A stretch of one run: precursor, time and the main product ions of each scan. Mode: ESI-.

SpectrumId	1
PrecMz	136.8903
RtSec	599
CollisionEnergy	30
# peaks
(92.0490, 5); (93.0331, 85); (93.0441, 13)
(94.0282, 7); (108.0439, 4); (109.0030, 24)
(136.8904, 100)

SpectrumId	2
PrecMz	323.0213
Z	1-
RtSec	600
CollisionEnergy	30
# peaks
(149.9095, 8); (154.9464, 100); (155.9448, 9)
(172.9568, 15); (186.0890, 8); (287.0461, 18)

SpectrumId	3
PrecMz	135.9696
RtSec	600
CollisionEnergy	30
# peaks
(80.9636, 9); (92.0238, 100); (92.0490, 19)
(93.0330, 98); (94.0281, 6); (108.0439, 6)
(109.0029, 29); (135.9697, 97)

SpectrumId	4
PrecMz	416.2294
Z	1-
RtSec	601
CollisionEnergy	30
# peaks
(61.9868, 100)

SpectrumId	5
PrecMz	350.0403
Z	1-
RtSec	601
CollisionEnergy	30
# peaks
(61.9868, 100)

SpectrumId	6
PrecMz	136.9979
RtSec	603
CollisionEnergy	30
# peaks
(65.9968, 4); (92.0488, 4); (93.0330, 100)
(93.0441, 16); (94.0283, 11); (109.0029, 31)

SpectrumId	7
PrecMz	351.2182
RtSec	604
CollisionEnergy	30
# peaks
(61.9868, 100); (189.1278, 16); (191.0677, 20)
(271.2071, 32); (315.1971, 7); (333.2080, 7)

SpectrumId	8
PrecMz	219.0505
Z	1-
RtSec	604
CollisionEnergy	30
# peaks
(88.0388, 87); (112.9841, 33); (146.0811, 44)
(154.9463, 48); (172.9565, 100)

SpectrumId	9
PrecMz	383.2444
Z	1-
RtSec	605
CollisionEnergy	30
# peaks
(61.9865, 19); (64.8969, 8); (69.9561, 7)
(83.0488, 69); (97.0056, 7); (123.8321, 9)
(187.1487, 36); (189.1281, 18); (193.1908, 8)
(200.1843, 8); (205.1591, 18); (215.1077, 30)
(233.1182, 35); (271.2059, 12); (283.1575, 25)
(305.2141, 9); (315.1960, 100); (316.1999, 12)
(330.0889, 9); (333.2076, 32); (379.7750, 9)

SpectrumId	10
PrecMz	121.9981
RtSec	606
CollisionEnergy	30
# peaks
(61.9868, 10); (65.9968, 6); (66.0332, 8)
(94.0283, 100); (94.9790, 7); (95.0123, 15)

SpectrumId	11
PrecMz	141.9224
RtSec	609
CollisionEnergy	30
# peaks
(99.9243, 100); (100.9244, 7); (109.9325, 8)
(141.9225, 12)

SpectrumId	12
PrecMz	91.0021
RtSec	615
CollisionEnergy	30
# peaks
(54.4015, 96); (62.3736, 100)

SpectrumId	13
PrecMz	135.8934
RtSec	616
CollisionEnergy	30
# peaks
(80.9633, 3); (92.0238, 77); (92.0488, 9)
(93.0329, 33); (99.9241, 6); (108.0441, 3)
(109.0030, 13); (135.8935, 100)

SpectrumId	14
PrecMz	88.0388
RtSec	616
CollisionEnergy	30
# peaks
(53.9218, 1); (59.0123, 9); (60.9912, 1)
(71.0122, 6); (88.0388, 100)

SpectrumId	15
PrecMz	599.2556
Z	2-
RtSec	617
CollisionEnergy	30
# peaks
(83.0121, 5); (85.0280, 40); (89.0229, 7)
(95.0123, 10); (99.0071, 11); (101.0226, 28)
(113.0229, 91); (125.0220, 5); (143.0343, 6)
(205.1582, 20); (480.2206, 50); (480.7212, 39)
(481.2215, 11); (489.2250, 24); (489.7299, 13)
(590.2512, 100); (590.7510, 67); (591.2536, 8)
(779.7473, 7); (799.3964, 57); (800.3976, 12)
(817.4023, 22); (943.4302, 6); (961.4453, 46)
(962.4459, 32); (963.4512, 7); (979.4531, 45)
(980.4642, 25)

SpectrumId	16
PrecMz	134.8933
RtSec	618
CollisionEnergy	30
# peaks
(92.0239, 16); (99.9243, 1); (107.0348, 1)
(134.8934, 100)

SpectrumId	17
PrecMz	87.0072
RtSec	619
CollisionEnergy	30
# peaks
(59.0120, 10); (59.9833, 2); (87.0072, 100)

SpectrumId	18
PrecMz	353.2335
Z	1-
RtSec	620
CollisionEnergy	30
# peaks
(61.9868, 47); (129.0543, 100); (148.9479, 8)
(152.1176, 6); (205.1600, 8); (235.1340, 13)
(308.9955, 8); (317.2131, 10); (335.2249, 13)
(353.2347, 91)

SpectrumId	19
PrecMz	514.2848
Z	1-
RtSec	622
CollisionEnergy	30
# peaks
(61.9866, 1); (122.9779, 1); (156.8876, 1)
(184.1416, 1); (296.8000, 1); (346.0523, 1)
(347.0122, 1); (514.2852, 100)

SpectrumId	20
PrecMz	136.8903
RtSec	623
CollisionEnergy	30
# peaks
(65.9967, 1); (80.9634, 1); (92.0488, 2)
(93.0330, 28); (93.0442, 5); (94.0281, 2)
(99.9241, 1); (109.0029, 11); (136.8904, 100)

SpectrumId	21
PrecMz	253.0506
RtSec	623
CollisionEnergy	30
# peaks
(79.9554, 1); (253.0508, 100)

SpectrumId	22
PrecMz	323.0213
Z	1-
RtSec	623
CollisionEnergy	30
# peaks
(90.3584, 22); (99.0987, 21); (154.9462, 100)
(167.7060, 25); (171.4250, 27); (307.4469, 23)

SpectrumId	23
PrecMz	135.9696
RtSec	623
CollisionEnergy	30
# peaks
(65.0127, 4); (65.9968, 5); (80.9635, 10)
(92.0239, 64); (92.0491, 10); (93.0330, 67)
(93.0442, 9); (99.9242, 6); (108.0438, 7)
(109.0029, 25); (135.9697, 100)

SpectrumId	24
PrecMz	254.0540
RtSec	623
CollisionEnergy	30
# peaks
(253.0509, 100); (254.0542, 29)

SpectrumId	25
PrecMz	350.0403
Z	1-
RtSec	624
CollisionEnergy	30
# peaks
(61.9868, 100); (189.1277, 5); (271.2076, 5)

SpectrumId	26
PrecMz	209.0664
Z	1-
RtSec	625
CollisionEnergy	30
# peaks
(60.0681, 3); (76.9684, 34); (90.9313, 3)
(94.9790, 31); (96.9582, 16); (102.9546, 4)
(124.0387, 8); (133.8257, 4); (179.0194, 6)
(191.0556, 43); (209.0662, 100)

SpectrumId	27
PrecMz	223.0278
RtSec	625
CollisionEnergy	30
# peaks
(58.0890, 1); (59.0119, 10); (101.0230, 2)
(193.9516, 2); (223.0281, 100)

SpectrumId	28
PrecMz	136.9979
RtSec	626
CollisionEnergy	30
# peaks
(65.9967, 5); (80.9634, 4); (93.0330, 100)
(93.0441, 14); (94.0281, 8); (99.9241, 5)
(109.0029, 38)

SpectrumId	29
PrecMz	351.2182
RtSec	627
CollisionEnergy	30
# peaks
(61.9868, 100); (116.9271, 14); (189.1282, 79)
(190.1314, 4); (191.0682, 24); (233.1187, 17)
(271.2068, 69); (272.2109, 6); (315.1970, 13)

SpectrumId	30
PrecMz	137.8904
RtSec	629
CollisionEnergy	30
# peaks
(65.9968, 6); (93.0332, 100); (94.0283, 19)
(94.0364, 9); (95.0235, 7); (99.9240, 9)
(108.0200, 7); (109.0030, 46); (110.0233, 6)
(123.0314, 6); (137.8905, 87)

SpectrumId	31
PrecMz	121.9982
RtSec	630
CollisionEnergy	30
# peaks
(61.9868, 18); (65.9967, 7); (66.0332, 7)
(94.0283, 100); (94.9790, 9); (95.0123, 20)

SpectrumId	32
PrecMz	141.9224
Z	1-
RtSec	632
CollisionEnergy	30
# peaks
(99.9243, 100); (100.9244, 8); (109.9325, 7)
(141.9225, 12)

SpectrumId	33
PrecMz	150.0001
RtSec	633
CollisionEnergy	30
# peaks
(89.0229, 5); (97.9869, 5); (106.0032, 100)
(108.0187, 5); (118.8983, 25); (121.9982, 13)

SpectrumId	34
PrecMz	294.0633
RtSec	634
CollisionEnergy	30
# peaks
(61.9868, 7); (96.9584, 7); (158.9773, 4)
(209.0847, 100); (210.0880, 6)

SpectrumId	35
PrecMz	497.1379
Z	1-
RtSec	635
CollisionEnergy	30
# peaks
(96.9586, 5); (209.0847, 100)

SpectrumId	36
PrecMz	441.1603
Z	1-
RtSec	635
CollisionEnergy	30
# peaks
(96.9586, 5); (209.0847, 100); (210.0881, 5)

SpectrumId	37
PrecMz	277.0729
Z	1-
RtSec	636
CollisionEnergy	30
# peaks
(96.9585, 10); (121.0279, 4); (209.0847, 100)
(210.0882, 5)

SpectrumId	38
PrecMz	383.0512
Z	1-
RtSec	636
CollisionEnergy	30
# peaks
(96.9582, 6); (209.0847, 100); (210.0881, 5)

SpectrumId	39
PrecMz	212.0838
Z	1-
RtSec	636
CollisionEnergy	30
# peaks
(96.9585, 7); (98.9535, 100); (98.9617, 20)
(212.0832, 44)

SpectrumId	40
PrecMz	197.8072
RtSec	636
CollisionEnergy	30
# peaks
(72.0072, 8); (125.0147, 5); (151.0600, 5)
(160.8410, 37); (162.8380, 87); (181.0054, 21)
(197.8073, 100)

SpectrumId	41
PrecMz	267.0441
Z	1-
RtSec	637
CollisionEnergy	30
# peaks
(96.9584, 7); (209.0848, 100)

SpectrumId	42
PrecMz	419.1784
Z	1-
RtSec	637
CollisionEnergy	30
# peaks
(96.9586, 8); (209.0847, 100); (210.0882, 5)

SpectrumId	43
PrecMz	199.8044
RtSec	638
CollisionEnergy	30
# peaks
(156.1016, 5); (162.8380, 66); (164.8350, 62)
(199.8044, 100)

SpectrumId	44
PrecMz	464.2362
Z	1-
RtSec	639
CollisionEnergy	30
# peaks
(209.0847, 100); (210.0889, 6)

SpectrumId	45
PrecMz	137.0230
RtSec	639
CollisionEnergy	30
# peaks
(65.9968, 4); (92.0489, 5); (93.0331, 100)
(94.0281, 10); (94.0362, 4); (99.9241, 7)
(108.0436, 4); (109.0028, 38); (137.0230, 43)

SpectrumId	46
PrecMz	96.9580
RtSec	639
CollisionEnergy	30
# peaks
(50.0019, 8); (68.0126, 49); (69.0158, 4)
(70.0281, 3); (78.9575, 65); (96.9586, 100)

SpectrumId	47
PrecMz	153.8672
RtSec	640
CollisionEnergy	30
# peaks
(82.0282, 4); (96.0075, 3); (98.0230, 3)
(108.0434, 3); (109.0280, 25); (109.0641, 3)
(110.0308, 2); (110.0595, 4); (111.0185, 2)
(112.0386, 2); (120.8955, 27); (121.8951, 4)
(123.0435, 8); (124.0392, 15); (126.0183, 14)
(128.0760, 2); (136.0400, 3); (149.8733, 2)
(153.8675, 100)

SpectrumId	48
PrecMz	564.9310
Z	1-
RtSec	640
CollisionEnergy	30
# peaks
(96.9584, 5); (209.0847, 100); (210.0877, 13)

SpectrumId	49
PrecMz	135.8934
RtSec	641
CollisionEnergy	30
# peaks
(80.9633, 6); (92.0239, 49); (92.0489, 8)
(93.0275, 4); (93.0328, 22); (93.0441, 6)
(99.9242, 10); (109.0030, 13); (135.8934, 100)

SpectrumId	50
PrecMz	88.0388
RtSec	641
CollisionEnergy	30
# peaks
(59.0124, 9); (60.9914, 1); (71.0123, 7)
(73.9670, 1); (88.0388, 100)

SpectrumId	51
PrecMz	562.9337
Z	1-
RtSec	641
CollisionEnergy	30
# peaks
(209.0848, 100); (210.0886, 9)

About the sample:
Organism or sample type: Mus musculus
Mass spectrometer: Thermo Q Exactive Orbitrap
Run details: method: negative mode; strain: C57BL/6; material: kidney; time: day 21 after surgery; treatment: unilateral ischemia-reperfusion (UIR); surgery: UIR
Data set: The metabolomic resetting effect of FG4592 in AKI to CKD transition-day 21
